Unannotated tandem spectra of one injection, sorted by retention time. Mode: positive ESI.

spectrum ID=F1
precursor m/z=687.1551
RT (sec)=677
mz | intensity
:--- | :---
117.096 | 586
175.137 | 385
186.128 | 307
380.248 | 511
389.254 | 686
409.269 | 776
409.771 | 322
438.290 | 883
438.792 | 425
447.295 | 999
467.311 | 798
467.813 | 386
496.333 | 723
496.834 | 409
505.337 | 847
525.353 | 497
554.374 | 328
563.378 | 724
621.419 | 843
679.460 | 916
680.467 | 341
685.456 | 307
$$$$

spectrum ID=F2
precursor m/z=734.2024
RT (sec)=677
mz | intensity
:--- | :---
117.096 | 999
175.136 | 823
395.253 | 695
409.270 | 538
419.267 | 559
424.273 | 650
438.290 | 611
447.296 | 813
453.298 | 896
467.312 | 727
477.306 | 668
482.314 | 584
505.336 | 668
511.338 | 557
563.376 | 530
621.424 | 728
651.433 | 657
679.462 | 903
686.805 | 663
687.139 | 644
687.476 | 569
709.473 | 735
$$$$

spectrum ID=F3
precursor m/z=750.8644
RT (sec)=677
mz | intensity
:--- | :---
117.095 | 781
186.129 | 616
380.249 | 568
388.244 | 535
389.252 | 686
405.249 | 539
409.269 | 748
417.267 | 586
438.288 | 637
446.287 | 827
447.293 | 769
467.312 | 616
475.310 | 867
475.808 | 458
496.335 | 495
504.328 | 999
505.336 | 801
533.349 | 766
563.377 | 779
621.418 | 468
679.462 | 797
737.505 | 672
$$$$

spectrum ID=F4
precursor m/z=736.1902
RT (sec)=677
mz | intensity
:--- | :---
117.095 | 843
175.137 | 698
389.252 | 692
395.255 | 637
409.270 | 885
419.264 | 627
424.275 | 965
438.289 | 695
447.295 | 727
453.295 | 999
467.311 | 945
482.316 | 736
496.332 | 783
505.335 | 541
511.334 | 632
563.376 | 562
621.418 | 633
679.461 | 638
686.808 | 632
687.139 | 618
687.473 | 620
709.474 | 636
$$$$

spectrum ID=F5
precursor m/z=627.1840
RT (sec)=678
mz | intensity
:--- | :---
158.968 | 643
197.122 | 448
226.956 | 665
380.245 | 479
389.250 | 615
402.262 | 511
409.272 | 662
431.289 | 605
438.293 | 844
460.301 | 832
461.304 | 422
467.313 | 999
489.310 | 428
489.822 | 444
496.335 | 782
496.840 | 425
505.321 | 501
518.343 | 744
525.342 | 482
547.369 | 595
554.378 | 523
621.411 | 511
$$$$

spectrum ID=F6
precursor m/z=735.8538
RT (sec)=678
mz | intensity
:--- | :---
117.095 | 860
175.136 | 620
389.254 | 584
419.265 | 482
424.276 | 760
438.293 | 558
447.294 | 712
453.296 | 999
467.314 | 560
477.304 | 544
482.317 | 748
496.332 | 523
505.334 | 681
511.338 | 627
540.359 | 466
563.377 | 465
621.417 | 525
651.430 | 472
679.461 | 584
686.807 | 493
687.140 | 519
709.471 | 623
$$$$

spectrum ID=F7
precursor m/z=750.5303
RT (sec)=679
mz | intensity
:--- | :---
117.096 | 913
157.126 | 636
175.137 | 782
380.248 | 592
388.247 | 703
389.251 | 742
405.250 | 632
409.269 | 793
417.268 | 704
438.290 | 751
446.285 | 812
447.295 | 912
463.291 | 589
475.310 | 780
504.331 | 699
505.336 | 999
533.348 | 648
563.377 | 754
579.372 | 623
621.418 | 783
679.462 | 806
737.507 | 732
$$$$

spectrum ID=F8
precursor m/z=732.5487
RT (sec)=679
mz | intensity
:--- | :---
117.096 | 999
175.137 | 559
389.253 | 560
409.269 | 487
419.263 | 596
424.274 | 906
438.290 | 599
447.294 | 721
453.296 | 922
467.313 | 592
482.314 | 645
496.331 | 545
505.338 | 625
511.339 | 692
540.357 | 466
563.376 | 467
569.378 | 460
621.419 | 669
651.432 | 605
679.463 | 595
686.806 | 469
709.471 | 513
$$$$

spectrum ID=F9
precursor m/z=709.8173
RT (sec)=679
mz | intensity
:--- | :---
117.095 | 77
409.272 | 46
438.288 | 44
447.293 | 49
496.326 | 35
583.395 | 35
686.804 | 952
687.138 | 999
687.472 | 646
687.807 | 379
688.139 | 130
688.476 | 41
691.972 | 44
692.475 | 58
706.151 | 156
706.487 | 283
706.822 | 254
707.149 | 86
707.475 | 140
707.723 | 138
707.976 | 88
708.217 | 105
$$$$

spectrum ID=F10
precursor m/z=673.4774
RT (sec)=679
mz | intensity
:--- | :---
87.050 | 237
99.086 | 474
108.089 | 204
115.080 | 370
117.096 | 999
133.090 | 346
157.126 | 363
175.137 | 435
186.130 | 262
233.177 | 254
432.271 | 239
447.292 | 478
475.309 | 208
505.336 | 431
548.358 | 208
563.378 | 397
621.416 | 385
669.954 | 411
670.208 | 265
670.449 | 507
670.706 | 301
670.941 | 327
$$$$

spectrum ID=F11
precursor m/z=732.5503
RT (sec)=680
mz | intensity
:--- | :---
99.085 | 539
117.096 | 999
175.137 | 650
233.178 | 538
389.253 | 580
395.254 | 577
409.270 | 656
419.263 | 622
424.276 | 630
438.289 | 775
447.295 | 676
453.295 | 730
467.312 | 752
477.304 | 503
482.316 | 737
496.334 | 546
505.336 | 705
511.339 | 744
563.377 | 627
621.418 | 643
679.461 | 557
709.473 | 530
$$$$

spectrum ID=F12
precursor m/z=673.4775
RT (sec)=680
mz | intensity
:--- | :---
87.050 | 562
99.086 | 421
108.092 | 546
115.080 | 497
117.095 | 961
133.090 | 430
157.127 | 519
175.136 | 923
233.176 | 656
389.253 | 539
447.292 | 730
505.334 | 834
563.378 | 542
621.409 | 592
653.406 | 416
669.954 | 586
670.205 | 520
670.450 | 999
670.707 | 519
670.954 | 716
671.198 | 746
671.449 | 413
$$$$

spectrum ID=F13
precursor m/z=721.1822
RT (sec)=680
mz | intensity
:--- | :---
99.085 | 586
117.096 | 999
175.138 | 764
402.259 | 573
409.269 | 720
431.280 | 934
433.278 | 517
438.294 | 762
447.293 | 990
460.302 | 939
460.805 | 555
467.314 | 613
489.325 | 752
496.334 | 545
505.340 | 785
525.349 | 512
563.376 | 649
621.419 | 632
665.447 | 586
679.461 | 665
701.483 | 665
701.808 | 834
$$$$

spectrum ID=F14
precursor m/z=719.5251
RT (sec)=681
mz | intensity
:--- | :---
99.085 | 371
117.096 | 792
175.138 | 691
233.179 | 378
380.253 | 367
389.255 | 668
409.269 | 480
433.277 | 468
438.290 | 539
460.304 | 670
489.322 | 381
505.337 | 556
525.353 | 391
563.378 | 443
621.421 | 495
665.444 | 448
679.460 | 640
716.155 | 890
716.491 | 999
716.820 | 557
717.488 | 621
717.745 | 382
$$$$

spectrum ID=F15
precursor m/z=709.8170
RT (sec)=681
mz | intensity
:--- | :---
117.095 | 47
233.177 | 45
438.290 | 47
467.311 | 41
496.330 | 49
621.417 | 52
686.804 | 855
687.139 | 999
687.474 | 734
687.809 | 352
688.146 | 155
688.468 | 41
691.971 | 57
692.222 | 67
706.151 | 416
706.488 | 718
706.822 | 540
707.155 | 224
707.477 | 233
707.718 | 122
707.974 | 162
708.214 | 42
$$$$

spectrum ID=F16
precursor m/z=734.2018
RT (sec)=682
mz | intensity
:--- | :---
99.086 | 723
117.096 | 999
157.127 | 635
175.137 | 887
389.253 | 655
395.256 | 705
409.269 | 734
419.264 | 661
424.276 | 752
438.290 | 616
447.294 | 734
453.296 | 995
467.311 | 694
477.306 | 740
482.318 | 871
505.337 | 782
511.340 | 708
593.389 | 645
621.419 | 705
651.432 | 597
679.462 | 704
709.472 | 788
$$$$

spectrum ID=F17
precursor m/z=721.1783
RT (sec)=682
mz | intensity
:--- | :---
117.095 | 897
175.137 | 650
373.242 | 641
375.237 | 694
380.248 | 662
389.254 | 789
402.263 | 772
409.267 | 739
431.283 | 904
433.278 | 766
438.290 | 805
447.296 | 803
460.303 | 999
460.802 | 565
467.314 | 810
489.324 | 617
496.336 | 725
505.337 | 960
518.347 | 607
563.375 | 618
621.422 | 725
679.459 | 818
$$$$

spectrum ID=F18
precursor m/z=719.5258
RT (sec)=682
mz | intensity
:--- | :---
117.096 | 999
175.137 | 864
389.253 | 615
409.267 | 600
431.285 | 637
433.279 | 699
438.289 | 785
447.295 | 771
460.304 | 674
467.313 | 555
489.326 | 699
491.320 | 588
496.332 | 635
505.335 | 704
547.365 | 524
563.377 | 626
607.402 | 625
621.420 | 589
665.447 | 576
679.461 | 675
716.151 | 545
716.492 | 703
$$$$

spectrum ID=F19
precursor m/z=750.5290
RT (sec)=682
mz | intensity
:--- | :---
117.094 | 812
175.137 | 785
359.226 | 580
388.247 | 769
389.256 | 683
409.269 | 526
409.768 | 491
417.269 | 827
438.289 | 768
446.286 | 852
447.295 | 926
467.314 | 569
475.306 | 833
475.810 | 599
504.328 | 999
505.336 | 597
533.351 | 726
562.873 | 557
563.379 | 550
621.420 | 802
679.465 | 844
737.503 | 776
$$$$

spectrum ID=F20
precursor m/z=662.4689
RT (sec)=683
mz | intensity
:--- | :---
89.065 | 467
99.084 | 485
117.095 | 500
133.091 | 999
157.126 | 561
175.137 | 544
432.268 | 445
439.279 | 664
453.297 | 618
475.305 | 497
490.316 | 474
497.326 | 455
519.335 | 481
526.340 | 476
541.350 | 565
555.363 | 554
563.364 | 490
591.391 | 509
642.436 | 469
659.448 | 770
659.941 | 523
660.191 | 698
$$$$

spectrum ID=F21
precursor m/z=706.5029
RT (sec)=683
mz | intensity
:--- | :---
117.095 | 217
380.248 | 269
389.254 | 218
409.273 | 288
438.292 | 346
447.295 | 366
467.311 | 279
496.337 | 307
505.338 | 322
525.358 | 230
563.378 | 210
621.422 | 244
679.460 | 335
686.808 | 972
687.143 | 999
687.477 | 563
687.811 | 235
702.980 | 280
703.232 | 514
703.481 | 638
703.733 | 453
703.979 | 200
$$$$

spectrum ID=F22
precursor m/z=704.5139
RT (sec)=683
mz | intensity
:--- | :---
117.094 | 154
175.137 | 227
380.250 | 135
389.254 | 130
409.270 | 200
438.291 | 253
447.296 | 210
467.313 | 221
496.335 | 182
505.340 | 188
525.357 | 159
563.380 | 186
583.400 | 141
621.420 | 212
679.468 | 209
686.809 | 303
687.143 | 235
701.482 | 776
701.816 | 999
702.151 | 543
702.487 | 315
702.978 | 413
$$$$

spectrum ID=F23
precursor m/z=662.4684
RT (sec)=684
mz | intensity
:--- | :---
99.086 | 616
115.080 | 529
117.097 | 513
133.091 | 862
226.959 | 417
233.179 | 412
424.281 | 505
446.288 | 558
447.291 | 508
454.291 | 481
461.792 | 518
497.328 | 472
540.356 | 500
548.357 | 539
563.367 | 522
613.401 | 496
620.411 | 429
621.412 | 422
659.456 | 486
659.689 | 431
659.947 | 417
660.184 | 999
$$$$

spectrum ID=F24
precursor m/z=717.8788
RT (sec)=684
mz | intensity
:--- | :---
117.096 | 999
175.137 | 653
380.252 | 537
389.255 | 580
402.263 | 689
409.271 | 615
431.282 | 683
433.283 | 692
438.292 | 749
447.296 | 917
460.307 | 810
467.313 | 743
489.326 | 695
491.324 | 522
496.333 | 606
505.338 | 636
518.348 | 517
563.378 | 610
607.407 | 575
621.420 | 562
665.446 | 613
679.466 | 748
$$$$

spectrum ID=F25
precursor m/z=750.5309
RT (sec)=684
mz | intensity
:--- | :---
115.080 | 419
117.097 | 999
157.129 | 625
175.137 | 567
186.128 | 424
389.254 | 585
405.245 | 464
409.270 | 657
417.266 | 581
438.291 | 535
446.286 | 500
447.295 | 697
463.290 | 447
475.306 | 488
496.829 | 427
504.329 | 702
533.353 | 492
563.378 | 498
621.419 | 561
679.459 | 530
695.456 | 417
737.507 | 910
$$$$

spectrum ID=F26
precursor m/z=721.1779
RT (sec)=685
mz | intensity
:--- | :---
117.095 | 792
175.138 | 528
380.251 | 466
389.255 | 689
402.262 | 675
409.270 | 558
431.284 | 748
433.280 | 587
438.293 | 999
447.296 | 764
460.305 | 691
467.313 | 740
489.325 | 589
491.322 | 470
496.334 | 585
505.338 | 676
518.347 | 554
525.356 | 578
563.381 | 613
607.408 | 465
621.421 | 606
679.465 | 642
$$$$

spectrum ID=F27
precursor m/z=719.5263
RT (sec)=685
mz | intensity
:--- | :---
117.096 | 999
175.138 | 536
389.254 | 566
402.264 | 479
409.271 | 644
431.284 | 784
433.280 | 576
438.292 | 669
447.298 | 670
460.305 | 696
467.312 | 540
489.326 | 572
491.325 | 617
505.338 | 606
518.348 | 511
525.358 | 500
549.364 | 489
563.381 | 604
607.408 | 504
621.423 | 717
665.448 | 502
679.464 | 760
$$$$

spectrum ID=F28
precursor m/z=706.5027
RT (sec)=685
mz | intensity
:--- | :---
117.096 | 557
175.138 | 430
186.129 | 498
380.250 | 522
389.254 | 750
409.271 | 650
438.293 | 965
438.793 | 440
447.296 | 999
467.313 | 788
496.332 | 766
505.337 | 710
525.354 | 675
554.378 | 453
563.379 | 669
621.421 | 747
679.466 | 860
686.810 | 742
687.140 | 574
702.979 | 516
703.232 | 731
703.483 | 721
$$$$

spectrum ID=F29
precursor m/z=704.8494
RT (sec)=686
mz | intensity
:--- | :---
117.096 | 431
175.138 | 401
233.177 | 287
380.250 | 335
389.254 | 564
409.273 | 671
438.294 | 558
447.297 | 732
467.313 | 651
496.334 | 411
505.338 | 534
525.355 | 456
554.376 | 313
563.379 | 508
621.420 | 549
679.466 | 659
686.809 | 421
701.483 | 399
701.816 | 797
702.150 | 333
702.980 | 509
703.230 | 999
$$$$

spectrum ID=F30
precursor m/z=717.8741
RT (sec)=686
mz | intensity
:--- | :---
117.096 | 980
175.138 | 823
375.238 | 726
389.254 | 709
402.264 | 927
409.272 | 769
431.283 | 999
433.282 | 819
438.292 | 932
447.296 | 806
460.303 | 996
460.807 | 656
467.315 | 723
489.324 | 893
491.324 | 683
496.335 | 797
505.337 | 839
518.346 | 757
547.368 | 648
621.423 | 870
665.449 | 661
679.464 | 891
$$$$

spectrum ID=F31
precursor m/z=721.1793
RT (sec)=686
mz | intensity
:--- | :---
117.096 | 999
175.137 | 602
389.255 | 643
402.263 | 695
409.271 | 763
431.284 | 875
433.280 | 708
438.292 | 827
447.295 | 721
460.304 | 850
467.314 | 823
489.327 | 784
491.323 | 762
496.333 | 856
505.338 | 602
518.346 | 668
547.368 | 534
563.380 | 653
607.405 | 577
621.420 | 606
665.445 | 625
679.465 | 606
$$$$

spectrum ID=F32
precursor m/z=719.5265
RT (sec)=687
mz | intensity
:--- | :---
117.096 | 999
175.137 | 672
375.240 | 520
380.249 | 610
389.253 | 721
402.263 | 638
409.271 | 595
431.283 | 918
433.279 | 629
438.292 | 759
447.297 | 741
460.305 | 803
467.313 | 752
489.321 | 739
491.321 | 641
505.337 | 611
547.367 | 550
563.382 | 645
607.405 | 613
621.419 | 710
665.447 | 651
679.465 | 837
$$$$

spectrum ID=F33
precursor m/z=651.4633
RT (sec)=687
mz | intensity
:--- | :---
117.094 | 573
133.090 | 636
175.136 | 732
403.259 | 436
417.267 | 462
439.285 | 683
453.304 | 565
460.307 | 519
461.297 | 434
468.301 | 411
490.313 | 479
504.334 | 575
525.354 | 530
554.372 | 479
555.367 | 666
563.379 | 479
623.402 | 419
648.436 | 555
648.783 | 537
648.937 | 999
649.181 | 436
649.426 | 668
$$$$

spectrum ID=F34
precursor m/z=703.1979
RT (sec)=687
mz | intensity
:--- | :---
117.096 | 586
175.136 | 486
233.177 | 317
351.229 | 335
371.244 | 299
380.250 | 530
389.254 | 756
409.270 | 659
438.291 | 999
438.793 | 357
447.296 | 953
467.312 | 726
467.815 | 353
496.333 | 753
496.837 | 396
505.338 | 568
525.356 | 446
554.376 | 450
563.378 | 673
621.422 | 738
679.465 | 853
701.483 | 454
$$$$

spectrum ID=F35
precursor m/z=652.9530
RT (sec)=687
mz | intensity
:--- | :---
87.051 | 423
89.066 | 392
99.084 | 456
117.097 | 530
388.250 | 414
424.269 | 377
438.293 | 477
446.292 | 614
453.299 | 407
468.307 | 418
475.312 | 519
482.318 | 644
490.316 | 502
496.329 | 453
511.341 | 453
512.330 | 410
555.368 | 559
563.373 | 405
569.380 | 379
621.411 | 473
649.438 | 513
651.447 | 999
$$$$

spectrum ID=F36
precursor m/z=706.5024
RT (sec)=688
mz | intensity
:--- | :---
117.097 | 577
175.137 | 435
313.203 | 349
380.251 | 606
389.255 | 708
409.271 | 871
409.773 | 341
438.293 | 999
438.795 | 459
447.297 | 970
467.314 | 846
467.815 | 363
496.335 | 713
496.837 | 389
505.338 | 713
525.357 | 544
525.860 | 313
554.378 | 446
563.382 | 665
621.423 | 779
679.465 | 820
680.470 | 296
$$$$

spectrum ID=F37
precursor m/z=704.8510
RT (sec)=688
mz | intensity
:--- | :---
117.097 | 635
175.137 | 483
186.129 | 381
233.179 | 390
380.252 | 707
389.254 | 755
409.272 | 802
438.293 | 999
438.794 | 421
447.297 | 967
467.313 | 939
467.816 | 433
496.335 | 704
496.837 | 387
505.339 | 801
525.356 | 601
554.377 | 450
563.383 | 769
621.424 | 799
679.466 | 908
680.470 | 342
703.232 | 490
$$$$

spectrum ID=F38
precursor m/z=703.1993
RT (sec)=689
mz | intensity
:--- | :---
117.096 | 503
175.137 | 374
186.128 | 353
351.230 | 346
380.250 | 596
389.255 | 632
409.272 | 801
409.774 | 352
438.293 | 999
438.793 | 413
447.298 | 827
467.313 | 779
467.815 | 427
496.334 | 687
496.837 | 426
505.340 | 838
525.356 | 597
554.375 | 459
563.380 | 564
621.422 | 721
679.465 | 837
700.225 | 329
$$$$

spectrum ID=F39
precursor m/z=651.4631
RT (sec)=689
mz | intensity
:--- | :---
117.094 | 431
175.137 | 647
388.251 | 414
389.256 | 433
395.256 | 433
409.274 | 553
432.271 | 439
438.291 | 788
446.297 | 436
453.798 | 506
461.299 | 748
467.309 | 756
468.310 | 501
490.319 | 423
496.330 | 728
497.322 | 607
534.355 | 466
541.368 | 439
554.374 | 493
621.402 | 452
648.442 | 999
649.447 | 763
$$$$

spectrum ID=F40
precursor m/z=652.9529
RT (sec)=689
mz | intensity
:--- | :---
99.085 | 624
115.082 | 794
117.095 | 674
133.091 | 999
151.090 | 665
226.954 | 621
380.249 | 608
389.252 | 700
417.269 | 794
431.272 | 731
438.292 | 801
446.292 | 712
447.284 | 605
468.306 | 691
482.318 | 829
490.315 | 630
496.332 | 618
496.837 | 678
511.339 | 813
518.340 | 709
554.374 | 794
650.432 | 577
$$$$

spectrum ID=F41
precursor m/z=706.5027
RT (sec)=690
mz | intensity
:--- | :---
117.096 | 500
175.138 | 374
351.231 | 325
380.250 | 627
389.254 | 743
409.270 | 816
409.772 | 325
438.292 | 960
438.793 | 473
447.296 | 925
467.313 | 999
467.815 | 467
496.335 | 791
496.835 | 414
505.338 | 771
525.355 | 566
525.858 | 340
554.375 | 457
563.380 | 719
621.422 | 767
679.464 | 906
680.467 | 357
$$$$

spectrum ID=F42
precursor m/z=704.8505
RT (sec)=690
mz | intensity
:--- | :---
117.096 | 548
175.137 | 525
186.129 | 394
233.179 | 353
380.251 | 609
389.255 | 804
409.271 | 705
409.773 | 344
438.292 | 838
438.794 | 450
447.297 | 999
467.314 | 919
467.816 | 412
496.333 | 748
496.835 | 402
505.338 | 892
525.357 | 559
554.377 | 462
563.379 | 834
621.422 | 760
679.464 | 947
680.469 | 342
$$$$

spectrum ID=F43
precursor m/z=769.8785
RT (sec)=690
mz | intensity
:--- | :---
99.085 | 552
117.096 | 935
175.138 | 635
389.256 | 555
405.247 | 567
417.269 | 606
438.291 | 853
447.295 | 770
467.313 | 593
475.310 | 612
496.331 | 609
504.330 | 999
505.339 | 816
525.353 | 544
533.352 | 582
563.382 | 594
621.419 | 674
679.466 | 538
721.169 | 810
721.495 | 547
737.503 | 780
753.503 | 556
$$$$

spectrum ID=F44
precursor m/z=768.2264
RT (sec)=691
mz | intensity
:--- | :---
99.086 | 574
117.096 | 999
157.125 | 833
175.138 | 787
388.243 | 658
389.253 | 639
405.250 | 522
417.268 | 578
438.292 | 529
446.287 | 548
447.295 | 749
463.291 | 500
475.309 | 572
475.809 | 537
504.334 | 617
533.354 | 771
621.423 | 564
679.458 | 710
695.461 | 502
720.828 | 479
721.166 | 731
737.504 | 633
$$$$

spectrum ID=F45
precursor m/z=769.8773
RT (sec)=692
mz | intensity
:--- | :---
99.085 | 594
117.096 | 743
157.126 | 493
389.255 | 676
409.269 | 675
417.266 | 807
431.284 | 480
438.289 | 507
446.288 | 747
447.292 | 619
467.309 | 704
475.308 | 999
475.809 | 497
496.333 | 632
504.327 | 936
505.335 | 679
525.356 | 521
533.350 | 578
563.374 | 598
679.458 | 556
737.502 | 817
753.495 | 491
$$$$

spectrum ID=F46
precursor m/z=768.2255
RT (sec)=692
mz | intensity
:--- | :---
115.081 | 484
117.095 | 999
157.125 | 510
175.137 | 925
388.246 | 578
389.252 | 617
417.266 | 878
438.291 | 739
446.286 | 592
447.294 | 637
460.302 | 487
467.308 | 521
475.309 | 617
496.331 | 500
504.330 | 691
505.337 | 519
533.349 | 540
562.371 | 496
679.461 | 487
720.825 | 464
737.500 | 618
753.494 | 646
$$$$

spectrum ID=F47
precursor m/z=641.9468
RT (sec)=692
mz | intensity
:--- | :---
99.086 | 239
366.234 | 338
424.267 | 234
438.284 | 354
446.283 | 298
447.284 | 335
453.292 | 376
460.299 | 277
467.312 | 339
467.809 | 294
482.313 | 299
489.325 | 325
496.328 | 432
504.332 | 251
519.340 | 286
555.371 | 250
563.371 | 248
577.366 | 256
584.396 | 274
591.387 | 291
621.405 | 250
640.411 | 999
$$$$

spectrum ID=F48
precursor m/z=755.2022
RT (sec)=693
mz | intensity
:--- | :---
117.095 | 617
175.136 | 355
380.246 | 392
419.263 | 422
424.275 | 537
438.292 | 529
447.295 | 381
453.295 | 479
467.309 | 434
482.316 | 448
496.334 | 446
511.336 | 511
525.356 | 392
540.357 | 501
563.377 | 355
621.419 | 387
679.465 | 378
706.153 | 808
706.486 | 999
706.818 | 713
709.465 | 401
737.500 | 450
$$$$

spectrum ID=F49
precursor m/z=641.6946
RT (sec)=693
mz | intensity
:--- | :---
175.138 | 604
388.249 | 488
395.258 | 692
409.265 | 583
424.273 | 658
438.288 | 992
453.296 | 624
461.288 | 563
467.310 | 972
489.326 | 928
496.330 | 999
496.831 | 491
505.332 | 522
511.334 | 484
526.350 | 706
534.338 | 668
547.365 | 522
563.358 | 658
569.385 | 563
576.390 | 498
581.345 | 484
621.416 | 696
$$$$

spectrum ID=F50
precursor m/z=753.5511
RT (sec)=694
mz | intensity
:--- | :---
117.095 | 690
175.135 | 531
233.177 | 452
389.252 | 342
395.254 | 375
424.274 | 544
438.287 | 492
447.299 | 339
453.293 | 443
467.310 | 591
482.315 | 554
496.332 | 342
511.338 | 356
563.375 | 403
569.380 | 340
621.424 | 383
679.454 | 507
706.151 | 999
706.482 | 936
706.820 | 636
737.502 | 338
750.505 | 394
$$$$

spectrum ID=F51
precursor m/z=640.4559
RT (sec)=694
mz | intensity
:--- | :---
117.092 | 456
380.249 | 536
389.247 | 767
395.253 | 471
410.267 | 489
424.277 | 478
425.266 | 557
438.289 | 999
438.787 | 471
453.291 | 503
460.303 | 503
467.304 | 634
475.802 | 481
482.811 | 442
489.323 | 634
496.324 | 557
505.319 | 630
518.344 | 833
540.361 | 539
554.371 | 655
599.387 | 453
621.414 | 525
$$$$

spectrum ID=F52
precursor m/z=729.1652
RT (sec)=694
mz | intensity
:--- | :---
175.135 | 25
409.272 | 22
679.458 | 23
706.150 | 887
706.485 | 999
706.820 | 695
707.155 | 348
707.485 | 138
707.824 | 64
711.223 | 26
711.476 | 45
725.158 | 23
725.495 | 126
725.830 | 108
726.164 | 113
726.497 | 37
726.825 | 21
727.483 | 39
$$$$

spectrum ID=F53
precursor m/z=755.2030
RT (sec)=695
mz | intensity
:--- | :---
117.096 | 712
175.137 | 461
380.250 | 450
395.254 | 460
409.270 | 532
419.262 | 448
424.275 | 543
438.289 | 507
453.295 | 746
477.305 | 455
482.314 | 698
505.339 | 455
511.337 | 458
525.357 | 430
540.361 | 438
563.377 | 479
621.416 | 440
679.457 | 417
706.153 | 921
706.485 | 999
706.821 | 637
737.502 | 529
$$$$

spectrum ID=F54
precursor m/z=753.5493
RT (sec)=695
mz | intensity
:--- | :---
117.096 | 999
175.137 | 669
409.269 | 629
419.260 | 630
424.275 | 563
438.292 | 998
447.294 | 714
453.297 | 884
467.312 | 735
477.307 | 595
482.319 | 799
505.330 | 535
511.336 | 728
540.360 | 637
563.379 | 655
621.420 | 712
651.438 | 529
679.457 | 670
706.150 | 888
706.485 | 936
706.820 | 720
737.504 | 615
$$$$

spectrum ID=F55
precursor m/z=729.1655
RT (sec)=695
mz | intensity
:--- | :---
226.958 | 21
706.153 | 867
706.487 | 999
706.820 | 654
707.157 | 332
707.489 | 162
707.823 | 44
711.233 | 22
725.155 | 28
725.495 | 151
725.831 | 184
726.168 | 150
726.496 | 62
726.831 | 28
727.478 | 49
$$$$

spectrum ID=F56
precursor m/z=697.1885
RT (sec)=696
mz | intensity
:--- | :---
115.079 | 340
117.095 | 868
175.136 | 531
186.130 | 308
233.178 | 367
351.229 | 307
380.248 | 417
389.252 | 637
409.271 | 577
438.290 | 778
438.793 | 390
447.295 | 999
467.312 | 785
467.814 | 390
496.335 | 672
496.837 | 383
505.335 | 631
525.352 | 478
563.376 | 441
621.420 | 477
679.459 | 505
695.479 | 489
$$$$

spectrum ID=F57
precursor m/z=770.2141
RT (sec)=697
mz | intensity
:--- | :---
117.095 | 946
157.126 | 695
380.248 | 607
389.254 | 780
409.272 | 663
417.267 | 862
438.290 | 997
446.287 | 875
447.295 | 694
467.311 | 820
475.307 | 999
496.325 | 591
504.336 | 599
505.334 | 690
562.371 | 836
562.877 | 546
563.380 | 649
621.425 | 584
637.409 | 567
679.457 | 670
706.486 | 634
737.504 | 801
$$$$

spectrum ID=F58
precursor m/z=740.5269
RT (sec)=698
mz | intensity
:--- | :---
117.095 | 858
175.137 | 707
389.251 | 527
402.264 | 481
409.270 | 612
431.284 | 683
433.275 | 657
438.291 | 855
447.295 | 706
460.303 | 805
460.808 | 545
467.310 | 854
489.324 | 623
496.331 | 851
505.339 | 568
518.343 | 554
583.395 | 513
679.462 | 678
720.832 | 626
721.157 | 999
723.492 | 656
737.501 | 912
$$$$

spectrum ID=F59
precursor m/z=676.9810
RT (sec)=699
mz | intensity
:--- | :---
117.096 | 795
157.126 | 609
175.138 | 814
409.272 | 806
410.265 | 999
431.282 | 748
432.273 | 677
438.290 | 607
447.293 | 579
467.312 | 804
475.314 | 689
496.329 | 931
525.348 | 672
526.347 | 732
533.349 | 582
555.365 | 871
555.867 | 633
570.372 | 554
584.387 | 718
674.699 | 558
674.957 | 621
676.973 | 642
$$$$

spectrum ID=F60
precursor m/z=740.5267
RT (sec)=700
mz | intensity
:--- | :---
117.096 | 806
373.239 | 708
375.238 | 837
380.248 | 597
389.253 | 691
402.259 | 686
409.268 | 841
431.281 | 991
433.277 | 650
438.290 | 968
447.297 | 844
460.304 | 999
467.311 | 935
489.322 | 786
491.319 | 651
496.332 | 814
505.336 | 800
525.351 | 676
665.446 | 605
679.462 | 784
723.484 | 671
737.501 | 908
$$$$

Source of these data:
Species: Mus musculus
Instrument: impact
Sample: infection phase: pre; method: LC-MS C18 positive ESI, maXis Impact; extract: 50% methanol; health: healthy; treatment: uninfected control; latitude and longitude as deposited: 32.84 N, 117.26 W; material: feces; time: day 0 post-infection
MassIVE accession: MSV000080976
